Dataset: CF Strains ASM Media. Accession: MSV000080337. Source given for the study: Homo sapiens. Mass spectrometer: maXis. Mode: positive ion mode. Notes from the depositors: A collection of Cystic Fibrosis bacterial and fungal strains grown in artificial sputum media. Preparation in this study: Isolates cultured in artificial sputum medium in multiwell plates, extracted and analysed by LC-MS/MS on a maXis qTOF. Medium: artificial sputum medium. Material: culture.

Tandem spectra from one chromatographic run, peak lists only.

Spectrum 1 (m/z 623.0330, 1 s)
207.9867 135
247.9277 128
250.9116 153
290.0133 237
312.9340 128
331.9536 110
333.9498 160
373.9561 115
393.9670 252
413.9839 203
415.9716 97
455.9907 270
457.9684 194
475.9919 241
476.9933 194
477.9872 173
478.9947 203
540.0026 1000
540.9778 108
556.3334 142
558.0175 214
623.0322 710

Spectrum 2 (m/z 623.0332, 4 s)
248.9830 112
262.9497 135
331.9507 104
393.9747 110
413.9867 167
415.9700 86
419.0020 157
455.9856 211
475.9926 131
476.9996 94
477.9843 347
540.0042 462
541.0089 177
558.0145 195
623.0308 1000

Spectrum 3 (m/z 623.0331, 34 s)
136.0641 192
189.9451 211
204.1144 217
289.9575 124
331.9226 180
349.9646 183
351.9594 222
391.9705 118
413.9756 211
415.9745 214
455.9933 194
476.9934 189
477.9847 448
480.9637 178
537.9927 124
540.0094 625
541.0195 155
558.0194 225
608.2653 189
623.0296 1000

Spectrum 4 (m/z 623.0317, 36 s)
126.0597 166
247.9355 139
274.9369 105
281.1569 161
311.9655 161
314.1532 163
334.9532 176
370.9533 237
393.9654 285
413.9800 278
415.9768 305
416.9680 137
455.9881 439
460.7390 173
475.9992 285
477.9883 412
478.0320 132
540.0073 710
541.0131 349
558.0165 163
623.0309 1000

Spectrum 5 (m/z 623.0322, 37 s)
136.0663 153
247.9281 200
274.9392 96
289.9456 109
290.0092 153
291.9422 178
312.9458 162
329.9469 141
331.9568 191
354.9665 128
393.9625 278
414.9820 105
415.9677 153
475.9912 169
477.9942 237
540.0063 633
541.0121 100
558.0208 355
559.0256 121
623.0305 1000

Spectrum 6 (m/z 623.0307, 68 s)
97.9978 213
133.8470 178
185.9498 181
186.9622 178
188.9544 192
212.9142 184
274.9336 175
290.9217 204
291.9385 175
300.0458 219
304.9135 178
331.9507 213
332.9913 184
393.9730 396
394.9730 213
395.9593 254
415.9655 283
455.9857 312
475.9900 405
477.9908 420
496.0055 192
535.6829 190
540.0031 776
540.3766 198
541.9998 262
558.0077 408
596.6911 192
623.0299 1000

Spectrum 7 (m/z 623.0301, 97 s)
207.9863 159
234.2677 147
248.9753 251
267.9470 169
274.9357 217
289.0107 188
330.8659 143
330.9672 162
351.9594 273
366.1111 145
368.4273 150
373.9709 188
374.0228 198
393.9682 164
413.9711 217
415.9698 367
416.9594 159
455.9915 338
456.9800 230
475.1266 152
475.9904 222
477.9862 459
540.0059 686
541.0095 198
558.0234 459
559.0331 191
614.6257 181
623.0333 1000

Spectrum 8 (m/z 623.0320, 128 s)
127.0907 152
149.9494 138
188.9655 164
252.9004 138
269.9341 190
287.9483 211
309.9536 161
317.8282 135
331.9513 209
349.9609 133
353.9549 138
371.9764 157
384.9696 135
391.9748 133
393.9739 166
394.9781 280
413.9825 159
415.9701 171
476.0039 390
477.9875 487
496.0015 176
540.0072 1000
541.0136 188
549.7377 154
558.0208 147
559.0245 150
620.6376 150
623.0314 853

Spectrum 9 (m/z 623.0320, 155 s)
90.8638 204
112.0532 214
135.0020 150
136.0607 145
186.9654 150
196.0397 180
216.0917 145
234.1189 198
247.9182 158
250.9761 172
336.9395 158
350.0061 182
393.9703 220
402.2107 145
409.1934 147
452.9900 190
453.9128 172
455.9901 180
475.9957 306
477.9910 362
478.9913 169
496.0015 142
540.0104 544
541.0171 169
558.0159 351
561.0047 142
561.8996 161
623.0327 1000

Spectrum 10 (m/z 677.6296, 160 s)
110.0747 158
136.0621 353
145.0488 172
155.0898 142
156.0766 131
171.0697 149
173.0985 149
184.0546 138
189.0911 252
229.1186 1000
250.1639 138
322.1377 131
325.1524 133
380.6641 131
393.0735 135
396.1851 156
399.1821 202
400.2033 140
477.1129 133
488.1877 181
496.2405 186
497.2459 200
525.5092 147
544.2377 131
583.1203 220
637.6944 154
666.3081 227
670.7762 138

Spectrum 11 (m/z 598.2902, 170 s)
86.0617 148
86.1002 67
110.0727 96
115.0879 77
127.0894 104
143.0838 98
143.1212 171
171.0762 268
171.1141 97
183.0825 111
189.0883 125
245.0749 75
317.1471 75
341.1871 71
353.3795 75
380.1784 111
381.1788 154
412.2216 69
428.2022 730
428.7049 305
429.2025 158
430.1945 88
457.2217 76
513.2386 1000
513.7408 386
514.2398 164
514.7389 69
523.6111 68

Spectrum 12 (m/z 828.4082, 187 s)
142.0504 57
184.0816 58
205.1037 54
241.0737 54
242.1502 155
244.0955 56
247.0797 52
276.1183 125
277.1516 54
341.1451 128
341.2197 100
342.2204 63
359.1572 53
411.2783 57
435.8258 64
471.1692 124
471.2451 69
488.1992 1000
489.1999 254
489.2691 66
490.2124 70
570.2487 65
570.3351 56
587.2698 217
588.2747 66
618.2737 61
681.3503 68
828.4070 256

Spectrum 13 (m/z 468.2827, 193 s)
110.0706 149
116.0727 198
126.0531 167
127.0918 153
129.1043 160
155.0835 1000
156.0890 151
157.0990 144
169.1371 389
173.0620 147
179.0844 167
180.0771 153
181.1350 144
188.1112 162
197.1277 431
198.1319 144
217.1234 140
226.1572 307
227.1569 422
236.1426 156
254.1505 967
254.1816 140
261.1382 149
300.1615 142
325.2274 291
353.2191 184
354.2299 322
369.2091 236

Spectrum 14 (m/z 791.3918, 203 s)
116.0724 284
155.0874 145
181.9627 147
225.0443 173
268.1456 192
285.1504 154
292.1281 192
339.2034 161
367.2151 185
383.1778 152
390.1793 239
400.1863 322
449.2170 199
457.2516 204
468.2420 358
475.2784 171
495.2654 156
513.2661 277
545.2288 152
563.2468 412
564.2377 185
577.3127 149
648.3386 147
673.3328 147
676.3309 367
677.3373 249
720.3479 178
791.3946 1000

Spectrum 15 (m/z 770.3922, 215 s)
116.0796 112
183.1510 118
226.1461 125
227.1074 357
228.1062 206
298.1780 122
302.1244 169
326.1714 1000
327.1707 294
346.2304 116
352.0618 120
371.2181 118
415.1882 114
435.1295 137
441.2323 822
442.2400 212
447.9188 116
469.1320 129
495.7852 161
544.2617 110
613.3307 110
627.3427 112
637.3121 114
655.3354 306
655.4261 125
656.3236 135
657.3105 120
660.0756 139

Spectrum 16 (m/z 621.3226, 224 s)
86.0994 172
120.0861 172
129.1065 243
143.1201 412
149.0235 175
189.0885 178
197.1375 202
209.9489 181
247.9352 178
250.9317 193
263.1043 304
273.1291 202
320.1255 310
321.1411 231
350.1878 199
372.6860 208
405.2088 556
413.9716 246
415.9704 386
439.2603 181
475.9909 474
477.9860 603
518.2926 202
527.1191 205
535.3798 214
540.0045 1000
559.0047 178
575.3272 205

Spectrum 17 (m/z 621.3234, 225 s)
121.0870 178
143.1166 173
157.1089 157
181.1002 173
184.9700 196
194.2290 155
201.1207 245
226.1130 214
259.1247 201
263.1059 428
286.1379 165
290.9299 150
320.1224 647
332.1615 155
350.9993 170
351.9585 217
387.2039 204
407.1728 152
413.9828 167
429.2773 162
433.2079 451
434.2173 196
475.9948 240
477.0021 170
477.9907 343
540.0034 1000
551.2816 196
558.0217 234

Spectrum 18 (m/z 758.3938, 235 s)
185.0938 120
203.0656 118
213.0886 394
214.0916 93
229.1193 80
231.1737 93
232.1733 118
233.1860 59
298.1385 176
298.1785 81
300.1488 94
326.1722 402
344.1753 69
346.2008 82
364.6749 72
385.2117 60
425.0952 57
441.1834 69
443.2498 1000
444.2581 188
445.2554 74
556.3212 72
613.3228 60
623.2981 89
624.2911 62
641.3060 161
642.3214 63
758.3913 66

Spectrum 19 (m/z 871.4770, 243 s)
86.0980 139
129.1019 186
170.0573 122
205.1065 129
213.0884 150
213.1174 124
214.0935 122
227.1662 120
244.1513 129
298.1712 135
316.1441 120
326.1789 383
411.2539 126
430.2661 124
443.2501 889
444.2458 242
498.2794 133
553.2526 120
556.3360 208
641.3109 268
716.2609 122
725.1728 173
738.3307 126
754.3958 332
758.4235 150
799.4184 131
853.5987 165
871.4744 1000

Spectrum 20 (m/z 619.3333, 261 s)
74.9045 309
84.0537 438
129.0590 335
177.0700 392
198.1434 309
216.1285 325
223.1619 412
226.1158 325
227.9249 299
243.1366 289
255.1497 289
268.9890 371
289.9473 320
300.1561 340
301.9704 361
329.9587 299
348.0705 335
349.1357 314
351.9642 294
395.9609 428
414.9953 289
424.2507 294
476.0011 752
477.9837 737
494.0774 289
540.0056 1000
540.7513 345
558.0196 320

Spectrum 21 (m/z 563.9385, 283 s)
135.1219 48
137.0261 81
151.1127 56
163.9438 45
271.9895 246
272.9878 59
273.9836 164
275.9814 47
290.1776 48
293.9348 53
293.9701 1000
294.0229 63
294.9733 222
295.9148 50
295.9669 181
301.1386 56
309.9344 49
311.9270 70
314.9818 47
333.9827 47
345.9526 65
347.9564 107
373.9189 47
404.2299 53
438.9813 48
463.9610 47
470.9372 61
483.9646 48

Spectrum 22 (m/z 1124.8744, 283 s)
247.0517 133
293.9718 200
295.9659 242
445.9450 128
447.9897 152
465.9550 321
481.9721 273
483.1631 152
484.0417 154
508.9057 131
526.8727 147
580.9144 444
581.9207 247
582.9115 138
583.9123 152
584.9108 140
585.9078 154
590.8259 159
598.9222 1000
599.0198 131
599.8521 128
599.9249 261
600.9217 945
601.0162 147
601.9277 380
602.9153 309
853.8947 216
1121.0959 190

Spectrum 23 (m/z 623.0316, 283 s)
171.1114 304
185.9798 260
232.9825 229
248.9863 467
254.9308 255
293.9655 234
308.2167 269
309.1702 225
309.9374 335
328.9522 234
331.9601 489
350.9434 383
419.0915 242
455.9770 273
473.2868 238
477.9890 498
478.9732 255
484.2910 304
495.9218 242
505.9857 260
522.4243 278
540.0058 1000
558.0163 506
559.0141 247
597.4106 247
605.0776 225
616.7414 234
623.0284 1000

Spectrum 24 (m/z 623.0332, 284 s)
124.0238 191
126.0286 136
209.9778 201
248.9144 150
257.2436 148
266.0761 143
330.9998 136
344.9997 136
347.9470 145
350.9622 140
359.9077 155
366.0238 143
371.0150 177
393.9698 223
401.2782 167
401.7721 143
412.1540 170
413.9798 160
455.9884 419
475.9951 167
477.9897 293
540.0035 864
541.0135 140
558.0227 225
558.0770 162
558.5118 174
591.1115 155
623.0345 1000

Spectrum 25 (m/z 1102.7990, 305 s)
299.7500 50
379.0355 41
381.0311 44
480.9500 46
482.9338 45
512.9084 49
538.9150 53
539.9271 52
540.7099 48
540.9136 299
541.9155 138
542.9103 277
543.9148 147
544.9126 87
553.3977 49
560.8988 362
561.0009 51
561.3711 45
561.8998 181
562.8957 1000
563.9016 200
564.0008 52
564.7931 48
564.8955 481
564.9705 48
565.8915 103
566.8931 74
1030.9489 56

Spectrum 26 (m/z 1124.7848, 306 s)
291.1231 95
394.1462 89
444.2740 111
542.9272 79
560.8918 302
562.8916 168
562.9878 83
563.8984 125
567.8990 109
581.8538 83
582.8820 779
583.8810 198
584.8778 1000
585.8828 211
586.8079 117
586.8777 537
587.8752 107
588.8752 113
589.8841 99
602.8841 81
605.8846 89
615.8729 91
627.9037 95
790.3453 101
875.8403 115
1028.5632 107
1034.8140 144
1124.7767 81

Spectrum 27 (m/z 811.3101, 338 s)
181.9840 39
226.8788 25
286.0982 25
347.4146 33
369.2326 31
377.1508 30
380.2648 29
380.4082 29
383.8354 30
396.0032 31
408.3368 23
409.1649 194
410.1634 42
410.3960 32
414.3276 36
425.0657 25
425.1361 1000
425.1950 26
425.9969 24
426.1409 361
427.1363 139
428.1367 45
434.1633 28
512.7645 26
646.9997 32
651.0054 25
652.3501 24
685.0297 32

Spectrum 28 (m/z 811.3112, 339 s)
176.0744 25
214.8564 22
250.9664 26
270.1644 21
409.1662 56
424.0301 23
425.1373 1000
425.1879 90
426.1404 235
427.1360 125
428.1369 38
678.1382 20
761.3887 27

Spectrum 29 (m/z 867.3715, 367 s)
195.9086 23
200.0452 37
232.9217 20
265.2626 21
313.2765 31
339.3367 40
345.1470 26
384.8720 22
415.2181 28
416.2111 35
437.1256 35
437.1936 92
438.2057 35
452.8369 32
452.8877 32
453.1684 1000
453.2499 57
454.1701 223
455.1654 141
456.1730 51
456.5500 28
457.0089 34
509.3311 24
553.3275 23
599.1315 24
626.2459 29
840.1263 24
846.9909 29

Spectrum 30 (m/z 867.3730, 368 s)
187.0631 21
193.0949 22
195.2360 32
225.2352 21
227.0946 26
231.0478 22
232.9158 29
277.8903 21
323.9172 25
340.8474 22
361.7805 23
377.9776 26
415.4859 28
437.1919 126
438.2006 33
451.2397 29
453.1671 1000
454.1698 271
454.2470 22
454.3063 22
455.1649 82
455.2601 21
456.7976 21
551.1185 22
605.5577 22
627.5156 21
675.1186 21
730.9985 33

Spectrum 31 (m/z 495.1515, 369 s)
95.0879 125
110.0706 81
159.1161 104
164.9304 100
168.0132 110
203.0564 79
206.1157 102
216.1287 132
225.9159 81
240.1088 72
253.0744 76
272.9321 98
303.1186 76
305.9631 100
317.0244 115
326.7604 108
337.9982 121
345.1805 115
379.1998 89
385.2312 125
398.2892 119
402.1984 68
435.9340 79
437.1938 1000
437.2736 106
438.1989 244
439.0440 66
439.2028 117

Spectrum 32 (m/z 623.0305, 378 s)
98.1082 247
112.0440 188
125.0975 178
140.0674 215
268.0057 215
293.1212 201
351.9522 356
353.1592 195
353.9478 198
356.0227 178
372.9513 191
373.9671 175
393.9704 181
394.9601 188
403.0881 172
413.1111 198
413.9781 247
415.9695 188
437.1719 251
455.9976 251
475.0187 175
476.0591 218
477.9880 548
509.5517 198
540.0118 373
541.0267 181
558.0186 429
623.0348 1000

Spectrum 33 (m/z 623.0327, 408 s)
135.1128 310
188.9574 500
211.8080 228
250.7429 233
269.1295 233
288.9939 276
290.0119 254
295.0027 233
296.2467 233
311.9448 241
331.9553 259
333.9901 254
371.9767 254
385.9026 250
393.9619 284
394.9678 401
413.9655 474
437.2299 263
448.3435 250
475.9896 297
477.9851 306
478.0299 233
494.8427 254
508.2735 237
537.9267 349
540.0053 1000
558.0071 254
623.0278 384

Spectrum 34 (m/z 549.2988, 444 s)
61.0835 88
85.1029 95
89.0068 122
104.9897 85
121.0693 95
132.1072 70
134.0886 91
135.0854 78
142.9519 85
144.0639 69
145.0989 109
147.0835 171
166.0731 106
215.1154 98
223.0117 75
233.1094 107
234.1213 162
261.1505 91
319.2201 69
327.9106 85
337.1136 110
361.1637 124
379.1711 1000
380.1695 332
404.2293 94
413.1504 104
487.2783 70
546.3705 83

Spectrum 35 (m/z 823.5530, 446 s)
125.0062 129
184.0734 239
187.0602 83
204.0830 85
217.0823 81
221.1369 117
239.2285 95
311.0008 86
320.2354 102
347.2219 91
358.1972 80
360.2845 74
366.1071 83
381.2634 86
417.0145 93
426.1897 98
435.9461 86
489.2028 107
518.9814 83
527.3188 1000
528.3159 240
528.4068 91
633.6499 86
657.2535 78
708.5308 78
743.9698 100
757.2089 91
764.9785 86

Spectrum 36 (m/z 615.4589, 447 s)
133.0894 93
164.9252 122
177.1283 89
273.1521 61
280.2279 50
319.1682 56
319.2238 1000
320.2300 291
320.9936 70
321.2320 67
322.2021 68
322.2592 74
323.2484 79
337.2091 83
338.3672 68
342.2175 46
345.2432 65
363.4307 44
377.1740 56
421.3572 61
462.1398 51
475.3952 63
506.3569 56
525.3818 63
530.2408 72
549.3091 58
551.2535 44
603.2503 46

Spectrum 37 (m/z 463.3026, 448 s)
98.9842 124
111.0487 89
128.1416 108
181.0279 129
184.1193 155
243.1181 116
267.1924 82
270.9323 71
282.0108 113
284.2652 105
302.9315 121
314.2413 168
319.2152 142
331.1369 137
334.0879 89
337.1596 113
338.1769 79
341.2025 97
341.3022 150
342.2026 168
364.3367 79
368.0265 97
370.2148 129
389.2246 92
389.2991 108
407.2247 113
426.3251 87
463.3080 1000

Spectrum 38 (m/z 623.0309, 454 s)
109.1030 323
120.0928 298
125.9906 277
151.0054 261
176.0612 261
186.9625 298
248.9802 282
265.2726 513
266.9296 272
272.9847 256
284.2823 272
289.9781 395
308.3461 251
319.2282 287
329.9555 251
331.1807 292
331.2096 338
393.9754 426
411.0126 256
413.9858 328
475.9894 395
477.9946 267
504.8822 282
515.6859 267
540.0029 712
558.0087 344
583.6586 359
623.0396 1000

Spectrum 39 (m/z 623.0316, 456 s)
132.0982 378
164.9328 322
178.0528 306
181.1617 317
201.1009 289
243.9402 328
246.9360 328
265.2691 444
301.1385 322
311.9972 333
319.2186 600
319.2478 383
330.9417 311
351.1630 283
353.9549 472
373.9726 400
415.9719 450
443.2396 361
477.9928 717
540.0038 828
540.0722 372
541.0011 522
558.0061 439
562.5067 289
619.4562 322
620.4221 283
621.4047 289
623.0320 1000

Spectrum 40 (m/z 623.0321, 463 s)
115.0751 419
138.9052 435
171.9576 492
231.9097 403
240.0256 451
242.2883 476
256.8291 484
287.0910 435
287.9438 451
290.1844 443
351.9533 395
353.3233 435
369.0990 435
380.1641 443
395.9677 451
404.1900 451
413.9717 451
415.9883 460
455.9877 508
457.9785 750
478.9646 451
479.0516 411
526.3573 419
547.1960 645
558.0204 572
559.3151 468
620.4427 411
623.0356 1000

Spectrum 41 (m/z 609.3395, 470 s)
89.0614 110
133.0666 62
136.1245 78
155.1173 81
175.1131 79
176.9144 56
193.0840 54
198.1438 66
216.1786 104
244.1176 93
279.1844 69
289.9377 54
304.2308 57
311.2497 73
316.2006 66
321.2418 144
324.2216 59
331.2859 59
351.2494 54
351.3574 56
379.1730 54
415.4660 82
421.3414 68
467.3728 65
550.8577 63
556.3251 54
606.3896 54
609.3422 1000

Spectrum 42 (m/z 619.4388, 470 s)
184.0738 135
204.9731 108
217.1178 143
228.8927 86
264.2651 194
269.9345 103
289.1563 99
289.1868 89
289.9381 146
290.2085 120
290.9235 106
293.2132 86
321.2427 268
331.9532 173
352.0284 84
355.2918 84
393.9653 84
399.2343 105
414.0572 112
415.9645 84
439.3318 95
455.9861 118
475.5649 93
478.0347 78
531.1620 97
539.9988 200
541.0020 82
619.4382 1000

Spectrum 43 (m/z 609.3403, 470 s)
121.0993 55
175.0343 71
207.1046 37
210.0385 65
223.0986 67
253.1633 35
264.2863 45
267.2742 69
279.1413 37
280.2250 46
299.2724 37
312.2542 36
321.2456 48
343.7937 48
345.2290 50
364.8234 30
373.2011 52
379.1577 54
380.2461 72
403.1244 68
404.1147 61
425.2432 68
473.2531 52
491.3120 36
541.0161 43
600.3889 32
606.3850 42
609.3406 1000

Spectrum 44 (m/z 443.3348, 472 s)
102.0960 137
144.0834 120
155.1444 187
181.0976 131
182.8997 52
186.9489 107
195.9922 79
196.8670 112
200.1409 73
210.9294 60
216.1200 107
235.0809 107
242.2884 112
249.1182 122
281.2472 101
283.2646 88
297.0273 90
315.7233 178
332.8033 120
341.3246 187
379.3276 101
424.3372 75
440.4008 92
441.4172 71
441.4548 79
443.3339 1000

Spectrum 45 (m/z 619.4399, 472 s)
133.0665 199
135.1174 236
190.9876 196
230.1325 179
246.2027 156
261.1338 193
294.9310 167
321.2394 674
322.2767 372
331.9480 141
347.1815 164
353.9477 133
377.2051 153
393.9689 135
413.9915 144
415.9741 179
422.0922 144
444.3329 153
447.3634 156
455.9849 199
477.9924 383
495.9930 158
523.2018 141
540.0074 199
541.0026 291
541.0571 156
558.0138 262
619.4359 1000

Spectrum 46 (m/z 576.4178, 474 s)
86.0999 276
95.0879 262
129.1382 276
143.1210 266
204.0917 229
237.2222 164
260.0152 206
271.1454 276
276.1302 215
281.1406 229
303.2986 262
327.2350 224
333.1697 206
343.2260 201
360.3377 187
367.2227 196
377.2901 234
379.1726 276
380.1682 252
380.8894 215
393.2118 248
399.1347 257
411.1537 224
441.0122 173
522.3611 271
529.1478 224
562.6581 178
576.4169 1000

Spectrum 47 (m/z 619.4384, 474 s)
99.9935 442
164.9304 255
184.0710 315
186.9626 345
216.0177 315
231.1022 400
237.1273 327
252.2688 291
261.1318 297
265.2726 358
277.2181 285
290.9199 540
321.2406 661
331.9549 358
333.9502 285
340.3192 279
395.9680 400
431.2733 321
455.9858 588
475.9851 473
477.9889 358
478.9910 636
485.2849 260
539.0661 309
540.0115 1000
540.9960 345
616.5790 279
619.4376 885

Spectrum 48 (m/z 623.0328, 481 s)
87.0116 233
104.9858 304
119.0862 295
125.9905 260
166.0989 247
186.9433 330
247.9459 255
269.0966 286
269.9320 291
270.3151 586
271.3414 247
309.2085 317
321.2962 264
331.1333 229
358.9462 269
367.2679 273
377.2703 273
392.0218 278
395.0503 238
395.9596 264
397.1471 229
404.6695 264
477.9955 639
480.0089 304
540.0056 819
586.5910 255
621.4101 255
623.0350 1000

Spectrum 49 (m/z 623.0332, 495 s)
135.0043 431
188.0133 460
216.8396 380
264.2701 394
265.1012 394
266.2611 460
289.9386 548
290.9404 336
294.9312 336
306.3808 438
336.9978 328
345.1254 336
354.9360 365
377.2749 467
393.9614 394
413.9759 438
415.9872 423
416.9569 328
417.9697 358
421.2639 394
457.9969 387
475.9926 584
477.9901 372
494.0474 343
519.2630 372
522.5977 328
540.0041 1000
623.0283 759

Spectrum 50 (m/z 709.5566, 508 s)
127.9660 22
166.0630 20
184.0790 22
264.2695 22
307.0206 20
314.9851 22
315.1086 22
333.8008 24
349.2248 21
353.2660 991
354.2686 338
356.2659 22
377.3072 32
378.3277 27
379.2809 1000
380.2859 197
381.2892 33
382.2953 27
545.3092 21

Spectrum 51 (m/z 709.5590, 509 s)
125.1353 33
142.9973 28
184.0774 61
191.1167 29
196.8168 34
204.1314 37
246.9955 31
275.0082 28
281.1771 25
286.6836 32
292.7909 25
333.9973 25
346.7370 25
347.4036 25
349.2160 36
353.2676 1000
353.8636 28
354.2704 165
355.2693 46
356.2663 25
378.9791 25
379.2814 913
379.3507 29
380.2866 221
396.3239 25
564.5455 31
608.5643 28
707.6108 25
